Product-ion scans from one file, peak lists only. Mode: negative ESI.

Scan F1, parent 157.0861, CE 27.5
157.0861 → 45
139.0753 → 3
131.0352 → 5
130.0400 → 32
127.0028 → 5
116.0239 → 4
115.0291 → 9
113.0960 → 54
111.0805 → 7
106.0399 → 3
99.0804 → 4
97.0647 → 4
91.0289 → 6
89.0133 → 8
85.0647 → 9
84.9918 → 2
71.0125 → 3
69.0332 → 3
65.0132 → 15
59.0125 → 4
57.0332 → 100

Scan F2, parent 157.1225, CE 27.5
157.1225 → 100
139.0753 → 1
130.0401 → 1
127.0028 → 4
115.0024 → 1
113.0961 → 1
113.0595 → 1
112.9216 → 1
111.0804 → 1
99.0076 → 1
97.0645 → 1
96.9590 → 4
95.0490 → 1
87.0074 → 1
85.0282 → 1
84.9919 → 2
75.0075 → 2
71.0125 → 2
69.0333 → 1
68.9969 → 1
65.0132 → 1
59.0125 → 7

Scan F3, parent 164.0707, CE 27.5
164.0708 → 45
148.0475 → 5
147.0441 → 100
137.0234 → 3
136.0395 → 2
135.0439 → 3
121.0282 → 9
120.0523 → 2
120.0446 → 3
119.0491 → 4
93.0336 → 2
91.0540 → 2
72.0077 → 50
59.0123 → 3

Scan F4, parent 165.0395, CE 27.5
165.0395 → 48
147.0288 → 8
135.0284 → 2
129.0185 → 5
121.0283 → 2
117.0181 → 3
105.0181 → 67
101.0231 → 5
99.0076 → 9
93.0334 → 2
89.0230 → 2
87.0075 → 100
75.0074 → 47
73.0281 → 3
72.9918 → 6
71.0125 → 8
59.0124 → 8

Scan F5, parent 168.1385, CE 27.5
168.1385 → 7
125.0234 → 15
58.0285 → 100

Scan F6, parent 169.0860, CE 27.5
169.0859 → 10
126.0995 → 3
125.9949 → 2
125.0960 → 100
125.0233 → 6
123.0804 → 9
97.0645 → 2
83.0490 → 8
81.0333 → 2
71.0489 → 36
69.0333 → 7
55.0175 → 8

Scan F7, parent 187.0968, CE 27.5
187.0967 → 48
169.0860 → 3
143.1068 → 2
126.0994 → 4
125.0960 → 100
123.0805 → 5
97.0646 → 12
57.0332 → 3

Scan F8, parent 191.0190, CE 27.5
191.0190 → 15
173.0081 → 2
129.0183 → 7
112.0110 → 2
111.0076 → 100
87.0075 → 37
85.0282 → 26
57.0332 → 4

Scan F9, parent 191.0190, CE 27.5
191.0191 → 11
176.0107 → 2
173.0083 → 2
129.0182 → 6
112.0111 → 2
111.0076 → 100
87.0075 → 46
85.0282 → 31
57.0332 → 6

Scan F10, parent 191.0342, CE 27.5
191.0344 → 12
176.0106 → 39
148.0155 → 2
147.0441 → 7
122.0320 → 3
121.0284 → 100
119.0494 → 2
111.0077 → 7
108.0204 → 3
87.0073 → 4
85.0282 → 5

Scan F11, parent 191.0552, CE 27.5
191.0553 → 100
176.0109 → 1
173.0442 → 1
173.0082 → 1
148.9485 → 1
129.0181 → 2
127.0390 → 2
112.0109 → 1
111.0439 → 1
111.0076 → 27
109.0284 → 1
93.0333 → 3
87.0075 → 9
85.0282 → 16
71.0124 → 1
59.0124 → 1
57.0332 → 1

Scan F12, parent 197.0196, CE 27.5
197.0196 → 100
182.0213 → 3
180.0168 → 15
171.0666 → 1
169.1223 → 1
167.0214 → 9
166.9990 → 2
162.8382 → 15
160.8409 → 5
150.0188 → 4
140.0342 → 4
138.0181 → 1
137.0233 → 20
123.0078 → 2
121.0284 → 2
109.0283 → 11
99.0803 → 1
93.0334 → 1
81.0332 → 1
65.0383 → 2
64.0178 → 1
59.0124 → 1

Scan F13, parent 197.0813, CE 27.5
197.0815 → 65
182.0215 → 4
171.0673 → 4
157.0507 → 2
156.0559 → 2
154.0948 → 4
153.1279 → 3
153.0912 → 100
135.0805 → 13
123.0076 → 2
99.0440 → 9
85.0281 → 4
59.9838 → 4

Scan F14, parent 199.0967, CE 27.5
199.0969 → 8
156.1102 → 4
155.1068 → 100
137.0961 → 9
73.0281 → 4

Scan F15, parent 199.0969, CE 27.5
199.0971 → 6
156.1104 → 3
155.1068 → 100
137.0961 → 8
73.0281 → 3

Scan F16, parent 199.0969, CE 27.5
199.0967 → 9
157.0859 → 2
156.1102 → 5
155.1068 → 100
137.0962 → 7
59.0124 → 2

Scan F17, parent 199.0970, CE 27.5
199.0968 → 11
156.1103 → 5
155.1068 → 100
137.0962 → 7

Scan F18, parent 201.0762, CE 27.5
201.0762 → 9
157.0861 → 25
141.0549 → 3
139.0756 → 5
97.0647 → 8
59.0125 → 100

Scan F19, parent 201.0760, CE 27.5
201.0762 → 7
157.0860 → 25
141.0546 → 3
139.0753 → 4
97.0647 → 7
59.0125 → 100

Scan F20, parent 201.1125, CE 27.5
201.1125 → 89
184.1054 → 2
183.1018 → 40
140.1151 → 5
139.1118 → 100
137.0961 → 2
111.0802 → 5
59.0125 → 2
57.0332 → 8

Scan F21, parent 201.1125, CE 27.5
201.1124 → 23
174.0666 → 2
169.0860 → 3
141.9350 → 2
139.1117 → 3
126.0994 → 3
125.0961 → 100
123.0804 → 5
97.0646 → 13
59.0125 → 19
57.0332 → 5

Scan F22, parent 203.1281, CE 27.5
203.1281 → 100
201.1125 → 1
185.1177 → 1
158.1256 → 2
157.1224 → 54
155.1068 → 9
127.1117 → 15
125.0960 → 1
59.0124 → 1

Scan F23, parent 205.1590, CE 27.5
205.1591 → 100
189.1278 → 2

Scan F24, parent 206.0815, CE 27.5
206.0817 → 37
165.0730 → 3
164.0707 → 100
147.0442 → 34
91.0541 → 9
72.0078 → 5
70.0285 → 12
58.0285 → 31

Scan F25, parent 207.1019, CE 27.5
207.1019 → 42
192.0421 → 9
192.0054 → 3
189.0910 → 2
177.0185 → 10
163.1118 → 37
161.0961 → 6
145.1012 → 2
135.0804 → 14
133.0648 → 2
121.0649 → 8
110.0681 → 3
109.0647 → 100
107.0491 → 4
106.0409 → 3
97.0282 → 3
95.0490 → 2
93.0334 → 3
83.0488 → 8
81.0333 → 12
80.0252 → 5
59.0125 → 30

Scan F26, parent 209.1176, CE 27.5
209.1175 → 46
165.1279 → 5
163.1115 → 2
121.0284 → 13
109.0648 → 4
97.0648 → 3
83.0491 → 2
80.0255 → 2
59.0125 → 100
57.0332 → 2

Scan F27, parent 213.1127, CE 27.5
213.1125 → 16
170.1260 → 6
169.1225 → 100
151.1119 → 12
73.0282 → 2

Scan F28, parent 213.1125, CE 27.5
213.1125 → 17
170.1260 → 5
169.1225 → 100
151.1118 → 12

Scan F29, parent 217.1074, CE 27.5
217.1074 → 33
199.0968 → 4
155.1068 → 25
144.0738 → 4
143.0704 → 100
125.0597 → 14
97.0646 → 9
73.0282 → 29
59.0125 → 2

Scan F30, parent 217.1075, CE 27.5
217.1077 → 33
199.0975 → 4
155.1068 → 23
144.0738 → 3
143.0704 → 100
125.0597 → 12
97.0646 → 7
73.0282 → 27

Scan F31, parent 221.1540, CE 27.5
221.1540 → 100
207.1384 → 1
206.1257 → 1
205.1232 → 1
164.0832 → 2
151.0754 → 1
148.0521 → 1
127.0756 → 1
59.0124 → 1

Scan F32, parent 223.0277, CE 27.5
223.0277 → 100
208.0365 → 1
206.9964 → 5
193.0133 → 1
150.9878 → 1
149.0085 → 11
96.9589 → 1
93.0001 → 11
75.9609 → 1
74.9894 → 12
59.9660 → 1
59.0123 → 1

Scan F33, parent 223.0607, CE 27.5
223.0602 → 9
208.0373 → 4
191.0341 → 4
181.0499 → 9
179.0708 → 11
179.0345 → 2
163.0391 → 7
149.0235 → 19
147.0443 → 12
135.0440 → 4
127.0390 → 20
123.0441 → 3
121.0284 → 46
119.0492 → 12
101.0232 → 79
99.0075 → 3
93.0332 → 7
70.0364 → 2
69.0332 → 100
68.9969 → 65
67.0176 → 11
59.0125 → 5

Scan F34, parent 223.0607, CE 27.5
223.0603 → 50
209.0409 → 5
208.0369 → 100
194.0172 → 3
193.0134 → 80
179.0701 → 14
169.0498 → 9
167.0339 → 4
165.0501 → 2
165.0184 → 17
164.0469 → 39
163.0391 → 19
152.0104 → 21
151.0388 → 3
150.0267 → 3
149.0233 → 68
137.0233 → 2
135.0441 → 11
121.0284 → 29
93.0333 → 17
67.0175 → 2

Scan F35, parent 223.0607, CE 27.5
223.0605 → 55
209.0402 → 5
208.0370 → 100
194.0167 → 3
193.0134 → 76
179.0704 → 16
169.0498 → 8
167.0340 → 2
165.0505 → 3
165.0182 → 18
164.0469 → 45
164.0105 → 3
163.0390 → 18
152.0105 → 19
151.0389 → 2
150.0264 → 4
149.0234 → 83
137.0236 → 3
135.0442 → 12
121.0283 → 36
93.0333 → 19
65.0021 → 2

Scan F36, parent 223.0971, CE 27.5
223.0968 → 45
208.0371 → 4
205.0850 → 5
193.0134 → 5
191.0345 → 3
180.1100 → 5
179.1069 → 100
163.0391 → 5
161.0963 → 31
147.0443 → 5
146.0731 → 3
135.1167 → 22
135.0443 → 4
121.0645 → 3
121.0278 → 3
119.0490 → 3
111.0438 → 6
107.0488 → 4
99.0439 → 6
97.0281 → 3
81.0698 → 4
59.0124 → 4

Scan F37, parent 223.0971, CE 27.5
223.0968 → 45
208.0371 → 4
205.0850 → 5
193.0134 → 5
191.0345 → 3
180.1100 → 5
179.1069 → 100
163.0391 → 5
161.0963 → 31
147.0443 → 5
146.0731 → 3
135.1167 → 22
135.0443 → 4
121.0645 → 3
121.0278 → 3
119.0490 → 3
111.0438 → 6
107.0488 → 4
99.0439 → 6
97.0281 → 3
81.0698 → 4
59.0124 → 4

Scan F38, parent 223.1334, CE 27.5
223.1333 → 100
208.0369 → 1
195.1379 → 1
193.0136 → 1
179.1434 → 1
163.0381 → 1
59.0125 → 2
57.0332 → 1

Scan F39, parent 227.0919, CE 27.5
227.0917 → 9
209.1179 → 2
127.0389 → 42
101.0232 → 100
68.9968 → 52
67.0176 → 27

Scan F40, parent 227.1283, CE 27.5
227.1283 → 5
210.1210 → 8
209.1176 → 100
165.1276 → 3
163.1118 → 5
84.0204 → 3
83.0489 → 7

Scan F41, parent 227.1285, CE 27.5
227.1284 → 7
210.1212 → 7
209.1176 → 100
165.1277 → 4
163.1120 → 5
84.0204 → 3
83.0490 → 7

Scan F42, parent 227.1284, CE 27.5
227.1286 → 4
210.1208 → 6
209.1176 → 100
165.1279 → 3
163.1121 → 4
84.0203 → 2
83.0490 → 6

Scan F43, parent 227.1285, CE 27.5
227.1284 → 3
210.1210 → 8
209.1176 → 100
165.1273 → 3
163.1120 → 5
84.0204 → 3
83.0490 → 6

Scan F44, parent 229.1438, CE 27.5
229.1438 → 100
212.1368 → 1
211.1335 → 17
201.1122 → 1
201.0926 → 1
201.0536 → 1
185.1531 → 1
185.0602 → 1
168.1466 → 1
167.1431 → 29
129.0544 → 3
125.0963 → 1
101.0595 → 1
59.0122 → 1
57.0331 → 1

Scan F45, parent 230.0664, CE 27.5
230.0665 → 100
171.0291 → 6
170.0449 → 4
150.0552 → 4
148.0397 → 5
140.0345 → 4
139.0392 → 4
132.0446 → 6
125.0233 → 6
124.0394 → 5
123.0438 → 4
115.0027 → 4
109.0283 → 7
108.0442 → 4
99.0078 → 4
97.0280 → 4
87.0075 → 38
85.0282 → 5
73.0282 → 9
72.9918 → 6
71.0125 → 10
59.0126 → 8

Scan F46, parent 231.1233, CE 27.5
231.1232 → 100
213.1123 → 6
187.0757 → 2
172.1052 → 2
171.1017 → 64
169.1224 → 19
152.0344 → 17
151.1117 → 2
134.0361 → 5
127.1118 → 2
122.0364 → 1
75.0074 → 41
72.9918 → 12
59.0125 → 21

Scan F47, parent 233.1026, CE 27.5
233.1025 → 71
215.0918 → 16
171.1018 → 15
160.0688 → 4
159.0653 → 100
141.0547 → 5
85.0282 → 6
73.0281 → 62

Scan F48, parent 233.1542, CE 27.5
233.1541 → 100
217.1227 → 1
59.0125 → 2

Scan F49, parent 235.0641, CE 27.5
193.0533 → 16
175.0425 → 4
105.0368 → 100
103.0211 → 5
59.0125 → 6
58.9947 → 3

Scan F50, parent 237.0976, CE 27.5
237.0967 → 19
161.0446 → 35
159.0292 → 7
129.0180 → 6
113.0232 → 39
101.0232 → 100
99.0075 → 12
97.0286 → 3
95.0127 → 6
89.0230 → 13
87.0075 → 7
85.0282 → 50
83.0125 → 15
75.0074 → 10
73.0282 → 38
72.9917 → 5
71.0125 → 85
69.9358 → 16
59.0125 → 68
58.0045 → 6
57.0332 → 9
55.0175 → 9

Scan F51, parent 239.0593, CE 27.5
224.0282 → 10
223.0278 → 100
221.1179 → 2
206.9965 → 3
179.0551 → 2
149.0086 → 6
93.0001 → 8
91.0209 → 10
74.9894 → 10
59.0125 → 4

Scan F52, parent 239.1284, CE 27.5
239.1284 → 87
222.1209 → 4
221.1176 → 48
195.1381 → 6
193.1225 → 7
177.1274 → 5
171.1019 → 6
155.1066 → 5
125.0959 → 2
110.0361 → 3
109.0646 → 4
97.0282 → 4
86.0315 → 2
85.0282 → 100
84.0204 → 8
83.0489 → 21
83.0126 → 4
81.0332 → 4
67.0175 → 2
59.0124 → 3
57.0332 → 13
55.0176 → 3

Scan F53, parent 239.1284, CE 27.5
239.1284 → 82
222.1215 → 4
221.1177 → 36
195.1385 → 4
193.1226 → 7
179.0548 → 5
177.1277 → 4
171.1016 → 8
155.1063 → 6
109.0646 → 3
97.0284 → 6
85.0282 → 100
84.0203 → 6
83.0489 → 18
83.0125 → 4
81.0333 → 4
67.0175 → 2
59.0125 → 7
57.0332 → 12
55.0175 → 3

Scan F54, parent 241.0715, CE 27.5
199.0968 → 92
181.0860 → 14
163.0757 → 5
139.0389 → 12
139.0027 → 50
135.0805 → 8
135.0437 → 5
127.0390 → 63
123.0441 → 8
121.0282 → 20
119.0854 → 14
119.0490 → 5
111.0075 → 34
107.0489 → 6
101.0232 → 65
95.0490 → 100
78.9176 → 4
72.9918 → 8
69.0333 → 11
68.9969 → 49
67.0177 → 36
59.0125 → 45

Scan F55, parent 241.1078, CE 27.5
241.1077 → 34
223.0977 → 2
197.1176 → 19
170.1256 → 5
169.1225 → 100
73.0281 → 7

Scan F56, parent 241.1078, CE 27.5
241.1077 → 38
223.0980 → 2
197.1176 → 20
170.1260 → 5
169.1226 → 100
73.0280 → 2

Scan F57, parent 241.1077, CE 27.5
241.1077 → 78
223.0967 → 4
198.1210 → 7
197.1176 → 100
197.0600 → 3
179.1070 → 8
161.0960 → 2
153.1278 → 3
125.0959 → 2
71.0489 → 5
69.0333 → 2

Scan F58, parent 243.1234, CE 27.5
243.1234 → 30
225.1128 → 9
207.1020 → 6
199.1333 → 15
181.1222 → 5
169.0858 → 8
125.0961 → 15
99.0076 → 2
73.0282 → 100
55.0175 → 2

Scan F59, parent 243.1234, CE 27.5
243.1234 → 100
226.1150 → 4
225.1126 → 60
208.1047 → 2
207.1020 → 29
201.1126 → 1
200.1371 → 3
199.1333 → 39
197.1173 → 2
183.1017 → 2
181.1225 → 17
163.1120 → 5
139.1113 → 1
127.1118 → 3
125.0961 → 5
99.0075 → 10
97.0282 → 3
71.0488 → 2
71.0125 → 1
59.0125 → 4

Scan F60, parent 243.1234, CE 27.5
243.1235 → 100
226.1160 → 5
225.1127 → 69
215.1284 → 1
208.1050 → 2
207.1020 → 32
199.1332 → 10
181.1226 → 16
163.1118 → 5
125.0960 → 5
99.0076 → 15
97.0283 → 4
71.0490 → 2

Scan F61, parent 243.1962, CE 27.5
243.1962 → 100
225.1854 → 2
198.1939 → 6
197.1903 → 69
195.1749 → 4
110.0234 → 1

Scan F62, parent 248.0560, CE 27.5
248.0559 → 63
234.0361 → 6
233.0324 → 100
230.0450 → 7
218.0088 → 36
216.0296 → 10
215.0219 → 14
207.0289 → 7
204.0650 → 4
193.0133 → 15
192.0058 → 14
191.0217 → 4
190.0129 → 5
189.0421 → 6
189.0184 → 6
177.0549 → 6
164.0107 → 8
162.0312 → 12
161.0234 → 4
149.0233 → 19
136.0157 → 6
121.0282 → 11

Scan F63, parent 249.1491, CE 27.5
249.1492 → 100
206.1622 → 5
205.1590 → 58
189.1277 → 2

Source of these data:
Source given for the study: Hydrangea macrophylla
Acquired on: Q Exactive
Data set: Reference metabolome of Hydrangea macrophylla, several tissues, redundant spectra removed
